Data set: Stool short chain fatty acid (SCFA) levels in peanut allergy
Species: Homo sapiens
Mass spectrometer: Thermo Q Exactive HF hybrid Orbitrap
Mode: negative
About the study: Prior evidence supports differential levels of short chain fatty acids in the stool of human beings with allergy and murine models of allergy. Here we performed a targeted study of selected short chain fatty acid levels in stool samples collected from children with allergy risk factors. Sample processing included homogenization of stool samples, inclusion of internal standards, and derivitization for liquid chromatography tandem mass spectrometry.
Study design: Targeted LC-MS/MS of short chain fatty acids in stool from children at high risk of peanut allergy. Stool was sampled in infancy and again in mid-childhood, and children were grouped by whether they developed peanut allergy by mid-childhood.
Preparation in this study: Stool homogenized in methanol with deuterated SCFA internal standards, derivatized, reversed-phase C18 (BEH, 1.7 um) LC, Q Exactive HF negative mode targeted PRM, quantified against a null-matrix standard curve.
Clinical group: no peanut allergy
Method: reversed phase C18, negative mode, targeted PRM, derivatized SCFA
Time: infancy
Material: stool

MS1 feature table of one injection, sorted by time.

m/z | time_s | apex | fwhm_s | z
182.8996 | 418 | 8.5e3 | 8 | -
248.9098 | 418 | 7.0e3 | 2 | -
198.9223 | 418 | 6.7e3 | 8 | -
254.9268 | 418 | 6.6e3 | 7 | -
196.9437 | 418 | 5.4e3 | 4 | -
152.0458 | 419 | 1.1e4 | 2 | -
159.1020 | 419 | 8.6e3 | 54 | -
325.8628 | 419 | 8.4e3 | 4 | -
156.9869 | 419 | 7.8e3 | 15 | -
198.0791 | 419 | 6.0e3 | 4 | -
323.9388 | 419 | 5.2e3 | 17 | -
337.8897 | 419 | 1.3e4 | 65 | -
294.9154 | 419 | 9.7e3 | 6 | -
155.0307 | 419 | 9.6e3 | 6 | -
430.8622 | 419 | 8.3e3 | 65 | -
315.8644 | 419 | 7.7e3 | 2 | -
242.8772 | 419 | 6.8e3 | 8 | -
272.9447 | 419 | 6.4e3 | 7 | -
199.9394 | 419 | 6.4e3 | 28 | -
288.9151 | 419 | 5.8e3 | 13 | -
436.8779 | 419 | 1.4e4 | 67 | -
210.9835 | 419 | 1.1e4 | 58 | -
237.9247 | 419 | 9.0e3 | 6 | -
296.8907 | 419 | 8.4e3 | 8 | -
350.8590 | 419 | 8.0e3 | 51 | -
271.9249 | 419 | 7.1e3 | 18 | -
243.0094 | 419 | 5.3e3 | 2 | -
284.9325 | 419 | 5.3e3 | 4 | -
241.8827 | 419 | 1.9e4 | 64 | -
388.8920 | 419 | 1.2e4 | 18 | -
200.9979 | 419 | 1.1e4 | 65 | -
495.8471 | 419 | 8.6e3 | 60 | -
167.0708 | 419 | 6.0e3 | 44 | -
259.9194 | 419 | 6.0e3 | 3 | -
305.9181 | 420 | 1.5e4 | 64 | -
191.9290 | 420 | 1.1e4 | 16 | -
182.8962 | 420 | 1.0e4 | 38 | -
158.0145 | 420 | 5.7e3 | 21 | -
156.9151 | 420 | 5.1e3 | 2 | -
161.8934 | 420 | 4.8e3 | 4 | -
162.8928 | 420 | 9.5e3 | 51 | -
187.8884 | 420 | 5.4e3 | 6 | -
316.0944 | 421 | 6.3e3 | 2 | -
237.8977 | 421 | 5.5e3 | 3 | -
267.8873 | 421 | 5.5e3 | 6 | -
174.9149 | 421 | 2.0e4 | 1 | -
213.0556 | 421 | 1.6e4 | 4 | -
209.0792 | 421 | 1.1e4 | 8 | -
389.8925 | 421 | 7.7e3 | 29 | -
181.9372 | 421 | 8.8e3 | 9 | -
224.9134 | 421 | 8.1e3 | 44 | -
400.9101 | 421 | 6.4e3 | 3 | -
411.8556 | 421 | 6.3e3 | 19 | -
224.8830 | 421 | 5.8e3 | 7 | -
182.9212 | 421 | 2.1e4 | 6 | -
287.9061 | 421 | 1.1e4 | 5 | -
278.1151 | 421 | 9.8e3 | 3 | -
172.8674 | 421 | 5.9e3 | 6 | -
355.8560 | 421 | 5.8e3 | 7 | -
177.9517 | 421 | 5.2e3 | 4 | -
304.0580 | 422 | 1.0e4 | 3 | -
416.8477 | 422 | 5.9e3 | 5 | -
162.9818 | 422 | 5.7e3 | 1 | -
384.8633 | 422 | 5.1e3 | 7 | -
368.0742 | 422 | 2.2e4 | 3 | -
290.0424 | 422 | 8.4e3 | 3 | -
155.0455 | 422 | 5.1e3 | 8 | -
363.8702 | 422 | 8.3e3 | 6 | -
210.9370 | 422 | 7.5e3 | 56 | -
367.1630 | 422 | 7.5e3 | 3 | -
343.8942 | 422 | 6.3e3 | 37 | -
237.9077 | 422 | 6.3e3 | 3 | -
317.8927 | 422 | 5.5e3 | 6 | -
171.9405 | 422 | 5.4e3 | 4 | -
188.8872 | 422 | 5.0e3 | 2 | -
264.9097 | 422 | 5.0e3 | 2 | -
190.8880 | 423 | 8.0e3 | 40 | -
235.9627 | 423 | 5.9e3 | 4 | -
235.9910 | 423 | 1.3e4 | 5 | -
181.0162 | 423 | 1.2e4 | 5 | -
482.8784 | 423 | 5.3e3 | 5 | -
174.9969 | 423 | 2.2e4 | 5 | -
180.8130 | 423 | 6.4e3 | 2 | -
363.8893 | 423 | 5.2e3 | 5 | -
287.6122 | 423 | 5.2e3 | 3 | -
414.0929 | 423 | 4.9e3 | 2 | -
392.1110 | 423 | 1.2e4 | 3 | -
365.8898 | 423 | 8.0e3 | 5 | -
316.9067 | 424 | 6.4e3 | 14 | -
163.0394 | 424 | 5.4e3 | 13 | -
207.0510 | 424 | 4.8e3 | 2 | -
209.9352 | 424 | 1.4e4 | 66 | -
151.0393 | 424 | 6.6e3 | 44 | -
434.8736 | 424 | 4.9e3 | 6 | -
363.8765 | 424 | 4.9e3 | 5 | -
174.9151 | 425 | 2.1e4 | 2 | -
240.9111 | 425 | 1.9e4 | 68 | -
321.9044 | 425 | 9.4e3 | 10 | -
246.0752 | 425 | 6.3e3 | 4 | -
365.9029 | 425 | 5.2e3 | 5 | -
